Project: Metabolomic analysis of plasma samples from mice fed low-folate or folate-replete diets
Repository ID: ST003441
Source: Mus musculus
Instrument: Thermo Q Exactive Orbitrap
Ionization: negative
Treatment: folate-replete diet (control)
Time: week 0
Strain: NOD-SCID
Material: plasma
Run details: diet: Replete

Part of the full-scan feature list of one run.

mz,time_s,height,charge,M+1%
180.827,514,3.7e5,-,-
238.961,514,3.6e5,-,-
173.009,514,2.8e5,-,-
99.009,514,2.0e5,-,-
374.869,514,1.9e5,1,28
239.115,514,1.6e5,-,-
111.009,514,1.4e5,-,-
255.882,514,1.2e5,-,-
208.986,514,1.0e5,-,-
152.872,514,1.0e5,-,-
694.093,514,9.4e4,1,49
256.880,514,7.6e4,-,-
732.066,514,6.7e4,-,-
730.068,514,6.3e4,-,-
408.839,514,5.3e4,-,-
189.077,514,4.6e4,-,-
439.084,514,4.4e4,-,-
184.823,515,3.4e5,-,-
142.999,515,2.5e5,-,-
253.884,515,1.5e5,-,-
290.991,515,8.5e4,-,-
204.031,515,6.3e4,-,-
203.093,515,5.9e4,-,-
303.120,515,5.3e4,-,-
196.834,515,5.2e4,-,-
154.869,515,4.8e4,-,-
112.988,515,4.3e4,-,-
349.964,515,3.9e4,-,-
359.158,516,2.7e5,-,-
114.031,516,2.2e5,-,-
217.048,516,1.9e5,-,-
290.007,516,1.5e5,-,-
193.014,516,1.4e5,-,-
268.902,516,1.3e5,-,-
302.035,516,8.9e4,-,-
293.055,516,8.3e4,-,-
336.960,516,7.6e4,-,-
270.899,516,6.7e4,-,-
226.013,516,6.7e4,-,-
221.155,516,5.3e4,-,-
247.041,516,5.2e4,-,-
174.840,516,4.7e4,-,-
140.873,517,2.0e5,-,-
125.900,517,1.3e5,-,-
257.925,517,1.3e5,-,-
311.126,517,1.3e5,-,-
259.921,517,9.5e4,-,-
219.046,517,7.9e4,-,-
285.046,517,7.5e4,-,-
366.987,517,7.3e4,-,-
442.932,517,6.8e4,-,-
275.936,517,5.8e4,-,-
417.181,517,4.9e4,-,-
72.240,517,4.5e4,-,-
842.306,517,4.0e4,-,-
258.921,518,4.9e5,-,-
198.955,518,3.1e5,-,-
336.899,518,2.9e5,1,21
209.935,518,2.8e5,1,14
276.932,518,2.1e5,-,-
311.912,518,1.7e5,-,-
287.912,518,1.7e5,-,-
329.923,518,1.4e5,-,-
440.934,518,8.7e4,-,-
338.958,518,8.3e4,-,-
212.929,518,7.7e4,-,-
269.015,518,7.2e4,-,-
145.062,518,6.5e4,-,-
335.903,518,6.3e4,-,-
330.084,519,5.0e5,1,17
360.012,519,4.8e5,-,-
364.955,519,4.1e5,-,-
362.957,519,3.6e5,-,-
275.054,519,1.9e5,-,-
363.959,519,1.5e5,-,-
792.536,519,1.3e5,-,-
361.961,519,1.2e5,-,-
234.922,519,1.2e5,-,-
289.909,519,1.1e5,-,-
197.958,519,8.1e4,-,-
551.006,519,7.8e4,-,-
238.022,519,7.7e4,-,-
449.030,519,7.7e4,-,-
463.985,519,7.0e4,-,-
252.942,519,6.1e4,-,-
553.004,519,6.0e4,-,-
132.067,519,5.7e4,-,-
260.918,519,5.3e4,-,-
161.843,519,4.6e4,-,-
166.044,519,4.4e4,-,-
438.986,521,3.1e5,1,19
203.104,521,2.6e5,-,-
233.925,521,1.8e5,-,-
320.093,521,1.7e5,-,-
71.014,521,1.3e5,-,-
464.982,521,1.2e5,-,-
292.892,521,1.1e5,-,-
304.017,521,1.1e5,-,-
406.903,521,1.0e5,-,-
396.985,521,1.0e5,-,-
310.903,521,9.7e4,-,-
437.989,521,8.8e4,-,-
548.061,521,8.7e4,-,-
447.033,521,8.6e4,-,-
387.004,521,7.1e4,-,-
145.015,521,5.0e4,-,-
270.110,521,4.6e4,-,-
159.846,521,4.3e4,-,-
427.053,521,4.3e4,-,-
549.057,522,1.6e5,1,30
265.020,522,1.5e5,-,-
288.121,522,1.5e5,-,-
172.073,522,1.2e5,-,-
268.801,522,9.7e4,-,-
987.133,522,6.5e4,-,-
134.884,522,6.1e4,-,-
366.887,522,5.7e4,-,-
210.843,522,5.5e4,-,-
290.906,522,4.8e4,-,-
113.025,523,4.7e5,-,-
189.089,523,2.9e5,-,-
250.094,523,2.8e5,-,-
146.867,523,2.7e5,-,-
290.089,523,2.5e5,-,-
144.870,523,2.4e5,-,-
364.890,523,1.4e5,-,-
236.078,523,1.2e5,-,-
148.864,523,8.7e4,-,-
363.972,523,8.4e4,-,-
821.571,523,8.4e4,-,-
326.066,523,7.9e4,-,-
216.136,523,7.5e4,-,-
516.962,523,5.9e4,-,-
349.071,523,5.4e4,-,-
288.917,523,4.5e4,-,-
506.060,524,2.4e5,-,-
160.062,524,1.3e5,-,-
891.620,524,1.1e5,-,-
991.023,524,1.0e5,-,-
284.126,524,1.0e5,-,-
346.892,524,8.9e4,-,-
793.540,524,7.7e4,-,-
223.009,524,6.8e4,-,-
470.083,525,3.6e5,-,-
105.019,525,1.5e5,-,-
157.051,525,1.3e5,-,-
294.014,525,6.1e4,-,-
106.041,525,6.1e4,-,-
421.931,525,5.5e4,-,-
112.041,525,4.4e4,-,-
159.078,525,4.2e4,-,-
280.104,526,4.9e5,1,14
71.014,526,3.2e5,-,-
215.115,526,2.5e5,-,-
472.083,526,1.4e5,1,34
317.065,526,1.4e5,-,-
142.051,526,1.4e5,-,-
129.056,526,1.3e5,-,-
108.902,526,1.2e5,-,-
285.115,526,8.3e4,-,-
173.082,526,6.0e4,-,-
217.019,528,3.3e5,-,-
217.022,528,2.9e5,-,-
403.083,528,2.5e5,-,-
313.057,528,1.7e5,-,-
88.004,528,1.5e5,-,-
233.044,528,1.5e5,-,-
429.083,528,1.0e5,-,-
150.887,528,1.0e5,-,-
276.997,528,9.8e4,-,-
137.025,528,9.2e4,-,-
136.892,528,9.0e4,-,-
405.080,528,9.0e4,-,-
241.030,528,8.6e4,-,-
102.020,528,8.5e4,-,-
306.014,528,8.1e4,-,-
110.899,528,8.0e4,-,-
431.099,528,6.4e4,-,-
187.098,528,6.4e4,-,-
217.119,528,6.3e4,-,-
402.087,528,6.1e4,-,-
127.040,528,4.4e4,-,-
174.829,529,4.8e5,-,-
425.065,529,2.7e5,-,-
379.070,529,2.7e5,-,-
152.884,529,1.1e5,-,-
366.121,529,1.1e5,-,-
116.035,529,1.1e5,-,-
216.945,529,1.0e5,-,-
211.974,529,9.6e4,-,-
217.016,529,9.2e4,-,-
483.023,529,7.4e4,-,-
146.046,529,7.3e4,-,-
427.061,529,7.2e4,-,-
213.972,529,5.6e4,-,-
185.013,529,5.6e4,-,-
117.019,530,2.8e5,-,-
162.839,530,2.3e5,-,-
176.826,530,1.8e5,-,-
82.954,530,1.5e5,-,-
